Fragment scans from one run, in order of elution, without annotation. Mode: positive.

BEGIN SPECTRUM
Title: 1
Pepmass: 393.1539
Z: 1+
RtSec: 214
# m/z, abundance
81.0706, 23
93.0704, 30
107.0857, 29
109.0651, 30
119.0859, 24
147.0808, 24
157.1014, 24
171.1172, 27
199.1125, 22
269.1189, 26
283.1338, 35
287.1281, 22
301.1445, 29
311.1284, 40
311.1653, 26
329.1398, 47
347.1502, 39
357.1333, 24
357.1713, 25
375.1394, 55
375.1898, 27
393.1488, 100
END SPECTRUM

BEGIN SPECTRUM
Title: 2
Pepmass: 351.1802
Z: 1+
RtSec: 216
# m/z, abundance
107.0860, 16
109.0653, 15
119.0858, 14
123.0807, 14
145.1012, 16
157.1015, 14
171.1173, 16
173.0958, 13
185.1326, 13
199.1122, 15
213.1283, 13
241.1231, 17
259.1333, 19
269.1522, 13
287.1286, 23
287.1648, 17
305.1389, 24
315.1234, 21
315.1604, 23
333.1342, 31
333.1707, 21
351.1794, 100
END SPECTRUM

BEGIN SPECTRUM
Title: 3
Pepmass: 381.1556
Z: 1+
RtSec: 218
# m/z, abundance
93.0705, 50
107.0862, 46
109.0653, 45
133.1011, 53
145.1017, 43
173.0960, 42
187.1122, 42
229.1222, 53
243.1383, 45
257.1172, 52
271.1342, 58
289.1451, 43
299.1293, 73
299.1653, 59
317.1399, 100
317.1764, 46
327.1609, 53
335.1509, 61
345.1344, 68
345.1719, 70
363.1412, 92
381.1537, 69
END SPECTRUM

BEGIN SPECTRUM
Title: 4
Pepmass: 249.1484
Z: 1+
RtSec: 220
# m/z, abundance
105.0703, 33
107.0862, 31
119.0860, 40
131.0858, 27
133.1013, 23
135.0808, 40
143.0859, 26
145.1015, 44
147.0805, 32
157.1013, 28
161.0965, 34
171.1170, 35
173.0966, 26
185.1327, 30
189.1278, 48
191.1068, 26
203.1064, 36
203.1432, 60
213.1275, 29
231.1023, 25
231.1381, 76
249.1476, 100
END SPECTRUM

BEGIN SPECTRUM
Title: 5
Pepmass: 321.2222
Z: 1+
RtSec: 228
# m/z, abundance
88.0763, 3
107.0860, 3
109.0653, 3
114.0916, 5
119.0860, 3
129.0185, 6
132.1022, 83
135.0811, 2
145.1016, 3
151.0326, 5
157.1032, 3
159.1173, 2
160.0794, 7
171.1170, 3
185.0810, 2
216.1420, 100
257.1174, 2
257.1542, 5
275.1642, 3
285.1502, 7
303.1211, 4
303.1606, 9
END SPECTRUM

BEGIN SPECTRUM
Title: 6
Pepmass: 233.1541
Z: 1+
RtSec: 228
# m/z, abundance
81.0706, 53
95.0862, 35
105.0705, 65
107.0860, 25
119.0859, 27
123.0808, 72
123.1173, 48
131.0857, 25
133.1015, 33
145.1015, 42
147.1171, 46
151.0756, 93
157.1015, 39
159.1171, 35
165.1276, 26
173.1329, 67
175.1120, 83
187.1124, 24
191.1431, 37
197.1329, 38
215.1436, 58
233.1531, 100
END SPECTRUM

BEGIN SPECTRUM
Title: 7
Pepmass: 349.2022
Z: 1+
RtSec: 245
# m/z, abundance
81.0706, 19
93.0706, 24
95.0861, 19
99.0445, 29
105.0702, 22
107.0861, 27
109.0653, 23
119.0860, 23
123.0809, 20
133.1017, 21
145.1013, 23
157.1015, 19
159.1169, 21
183.1181, 20
257.1551, 22
285.1500, 28
303.1611, 24
313.1446, 21
313.1818, 20
331.1548, 39
331.1921, 34
349.1995, 100
END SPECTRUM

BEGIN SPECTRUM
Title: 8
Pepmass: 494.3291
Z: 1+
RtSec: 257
# m/z, abundance
86.0972, 31
87.0448, 2
93.0705, 2
95.0864, 2
105.0704, 2
107.0862, 2
109.0653, 2
109.1018, 2
119.0861, 2
145.1019, 2
154.1230, 2
157.1019, 2
161.0962, 2
173.0972, 2
177.1279, 2
227.1441, 2
267.1746, 3
293.1898, 2
335.1666, 2
391.2274, 19
409.2381, 100
494.3276, 12
END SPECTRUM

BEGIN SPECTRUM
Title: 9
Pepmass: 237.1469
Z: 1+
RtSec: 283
# m/z, abundance
81.0706, 17
93.0705, 16
95.0862, 13
97.0655, 13
105.0704, 14
107.0862, 15
109.0652, 11
109.1018, 13
115.0759, 14
119.0860, 15
121.1015, 14
133.1014, 10
145.1014, 17
159.1173, 16
161.1330, 12
177.1276, 10
191.1433, 9
192.1386, 13
201.1649, 11
219.1020, 12
219.1382, 16
237.1471, 100
END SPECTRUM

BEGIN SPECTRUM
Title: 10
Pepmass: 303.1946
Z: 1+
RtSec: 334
# m/z, abundance
81.0707, 11
83.0861, 5
93.0707, 7
95.0862, 13
97.1018, 11
105.0706, 6
107.0858, 14
109.1018, 8
119.0860, 8
121.1015, 6
125.0965, 11
133.1015, 8
145.1015, 8
147.1167, 6
149.0965, 6
159.1176, 6
161.0963, 5
173.1324, 5
185.1332, 5
285.1853, 12
285.2214, 7
303.1942, 100
END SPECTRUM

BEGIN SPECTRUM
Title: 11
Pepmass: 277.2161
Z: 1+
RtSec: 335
# m/z, abundance
79.0550, 51
81.0707, 47
83.0863, 29
91.0548, 26
93.0705, 89
95.0861, 38
105.0703, 31
107.0861, 54
109.1018, 28
119.0859, 23
121.0652, 20
121.1016, 47
131.0857, 23
133.1017, 30
135.1171, 49
147.1173, 23
149.1325, 28
175.0580, 20
189.0733, 44
203.0902, 18
259.1703, 21
277.2151, 100
END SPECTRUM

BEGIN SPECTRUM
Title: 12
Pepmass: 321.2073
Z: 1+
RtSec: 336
# m/z, abundance
81.0705, 16
83.0862, 11
85.0657, 10
93.0705, 18
95.0498, 10
95.0861, 19
105.0705, 14
107.0861, 15
109.0654, 39
119.0860, 11
121.0652, 12
121.1015, 14
133.1016, 11
135.0808, 20
145.1017, 11
151.1118, 11
189.1278, 11
205.1227, 19
233.1539, 100
303.1960, 53
303.2323, 15
321.2053, 54
END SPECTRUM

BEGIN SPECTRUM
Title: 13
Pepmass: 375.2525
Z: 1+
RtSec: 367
# m/z, abundance
81.0707, 3
90.9773, 4
93.0704, 4
95.0859, 4
107.0862, 3
111.9721, 3
121.1014, 3
133.1021, 5
159.1166, 3
300.1624, 3
338.0700, 3
339.2328, 3
343.1892, 4
343.2264, 11
357.2433, 4
375.2522, 100
END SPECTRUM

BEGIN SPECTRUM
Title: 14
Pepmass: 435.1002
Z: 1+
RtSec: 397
# m/z, abundance
85.0655, 21
93.0703, 1
95.0862, 2
107.0860, 3
109.0653, 4
121.1015, 2
123.0808, 3
125.0965, 2
131.0857, 2
141.0887, 1
149.0963, 3
163.0730, 2
167.1068, 4
169.0836, 3
189.0886, 1
251.1620, 3
307.1882, 100
435.1007, 22
END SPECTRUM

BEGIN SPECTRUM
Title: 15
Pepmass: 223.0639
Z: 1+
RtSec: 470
# m/z, abundance
86.0779, 44
112.9669, 50
121.1021, 48
135.0817, 52
139.9416, 50
140.9621, 55
149.0234, 100
164.9304, 45
223.0632, 72
END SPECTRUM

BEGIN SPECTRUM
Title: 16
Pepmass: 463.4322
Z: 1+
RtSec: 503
# m/z, abundance
81.0706, 3
84.0814, 2
95.0863, 2
105.0702, 1
119.0861, 1
147.1172, 2
182.1543, 100
199.1809, 34
309.9539, 2
309.9843, 2
344.0975, 1
431.3592, 1
446.3986, 7
END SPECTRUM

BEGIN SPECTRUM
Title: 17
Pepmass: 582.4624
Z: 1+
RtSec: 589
# m/z, abundance
156.1385, 1
184.8890, 2
218.1160, 2
233.2226, 1
236.2013, 1
242.8502, 1
258.1855, 1
301.1890, 38
454.3664, 38
471.6916, 1
582.4622, 100
END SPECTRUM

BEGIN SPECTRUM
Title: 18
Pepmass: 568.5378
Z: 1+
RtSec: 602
# m/z, abundance
95.0866, 3
122.1267, 2
131.0870, 3
149.0975, 3
210.1856, 100
227.2121, 21
474.4302, 5
491.4572, 27
END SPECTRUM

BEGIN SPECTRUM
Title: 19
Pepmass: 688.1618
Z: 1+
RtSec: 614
# m/z, abundance
91.0581, 100
149.0450, 23
167.0559, 36
223.0638, 77
225.0436, 56
227.0228, 7
239.0945, 11
268.9800, 9
281.0513, 10
283.0304, 10
285.0108, 44
299.0624, 85
344.9771, 84
355.0704, 59
357.0503, 13
359.0287, 40
371.1025, 18
400.9842, 23
415.0373, 65
418.9963, 90
475.0055, 11
489.0551, 29
END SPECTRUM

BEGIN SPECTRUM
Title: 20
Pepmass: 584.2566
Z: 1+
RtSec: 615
# m/z, abundance
85.0652, 3
95.0863, 3
107.0862, 4
108.0810, 3
134.0973, 2
152.1071, 10
174.0902, 2
330.9754, 2
414.3383, 3
456.3453, 100
466.8319, 3
473.3206, 2
584.2584, 69
END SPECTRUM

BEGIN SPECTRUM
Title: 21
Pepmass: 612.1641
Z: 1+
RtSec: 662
# m/z, abundance
86.0331, 1
90.0574, 1
91.0582, 5
130.9669, 1
209.0110, 1
223.0639, 24
225.0434, 24
227.0231, 5
266.9998, 2
281.0511, 20
283.0304, 6
285.0104, 8
288.0203, 1
297.0824, 14
299.0620, 100
355.0705, 35
373.0817, 2
463.9871, 1
END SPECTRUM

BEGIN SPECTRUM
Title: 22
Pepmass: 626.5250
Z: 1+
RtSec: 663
# m/z, abundance
75.9911, 1
302.2485, 2
309.9138, 2
312.3724, 2
345.2517, 40
378.0112, 2
388.0214, 2
454.3665, 66
626.5239, 100
END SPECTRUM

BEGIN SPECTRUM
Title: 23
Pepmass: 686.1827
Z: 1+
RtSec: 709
# m/z, abundance
91.0580, 32
133.8223, 3
167.0556, 8
223.0641, 43
225.0430, 42
227.0231, 10
234.2649, 3
268.9793, 4
281.0493, 15
283.0308, 7
285.0099, 30
297.0836, 8
299.0619, 100
303.0210, 3
344.9784, 7
355.0707, 82
359.0281, 17
371.1010, 14
373.0801, 8
418.9934, 4
429.0911, 12
476.2762, 3
END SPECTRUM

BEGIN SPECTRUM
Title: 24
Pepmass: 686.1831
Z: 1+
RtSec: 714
# m/z, abundance
78.1130, 3
91.0581, 24
109.0585, 4
153.8615, 3
167.0564, 4
223.0641, 48
225.0429, 32
227.0235, 7
268.9790, 6
281.0516, 13
283.0309, 11
285.0104, 29
297.0825, 11
299.0620, 95
328.0960, 4
355.0708, 100
359.0288, 12
371.1034, 9
373.0842, 7
429.0890, 14
561.5632, 4
END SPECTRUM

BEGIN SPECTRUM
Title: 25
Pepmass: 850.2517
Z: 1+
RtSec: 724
# m/z, abundance
91.0580, 48
149.0450, 14
167.0556, 17
223.0638, 19
225.0432, 20
239.0960, 5
268.9783, 12
281.0508, 11
283.0323, 5
285.0102, 58
297.0844, 7
299.0620, 58
303.0218, 5
324.9892, 5
341.0186, 8
355.0702, 100
359.0290, 54
371.1008, 20
373.0832, 6
415.0386, 4
429.0885, 22
445.1226, 5
END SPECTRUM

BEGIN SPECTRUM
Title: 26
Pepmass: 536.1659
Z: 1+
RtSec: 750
# m/z, abundance
91.0581, 9
114.0733, 1
149.0452, 24
167.0557, 26
221.0843, 5
223.0643, 5
225.0430, 5
239.0956, 7
266.9998, 1
281.0513, 26
283.0313, 8
297.0854, 1
299.0620, 100
318.7907, 1
319.9881, 1
341.0208, 1
344.9772, 19
359.0291, 9
415.0377, 14
433.3062, 1
471.7933, 1
503.1066, 4
END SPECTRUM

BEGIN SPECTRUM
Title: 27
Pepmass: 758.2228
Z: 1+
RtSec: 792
# m/z, abundance
87.9286, 5
91.0581, 19
149.0455, 22
167.0560, 28
221.0848, 14
225.0437, 18
239.0958, 18
268.9789, 5
281.0514, 19
285.0107, 8
299.0621, 100
330.7628, 5
341.0193, 6
344.9768, 16
355.0711, 18
359.0284, 38
388.4524, 5
392.9852, 5
415.0378, 20
429.0882, 16
503.1102, 7
567.1985, 6
END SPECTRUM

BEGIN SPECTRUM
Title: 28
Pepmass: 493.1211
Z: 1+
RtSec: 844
# m/z, abundance
205.0525, 5
218.0603, 8
219.0640, 9
232.0748, 10
233.0791, 11
246.0916, 7
247.0957, 10
261.1117, 5
289.1398, 6
357.1477, 50
368.0886, 4
388.1117, 5
406.1240, 22
411.1289, 12
423.1344, 6
424.1355, 29
425.1336, 5
428.1404, 11
429.1415, 100
446.1529, 6
447.1536, 41
452.1584, 11
END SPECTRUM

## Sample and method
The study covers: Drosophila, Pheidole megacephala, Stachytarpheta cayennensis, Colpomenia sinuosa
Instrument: Q Exactive
Preparation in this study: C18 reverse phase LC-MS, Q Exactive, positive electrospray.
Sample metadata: latitude and longitude as deposited: 21.64 N, 158.07 W; extract: methanol (100%); method: C18 reverse phase, positive mode, Q Exactive; material: seawater dissolved organic matter
Project: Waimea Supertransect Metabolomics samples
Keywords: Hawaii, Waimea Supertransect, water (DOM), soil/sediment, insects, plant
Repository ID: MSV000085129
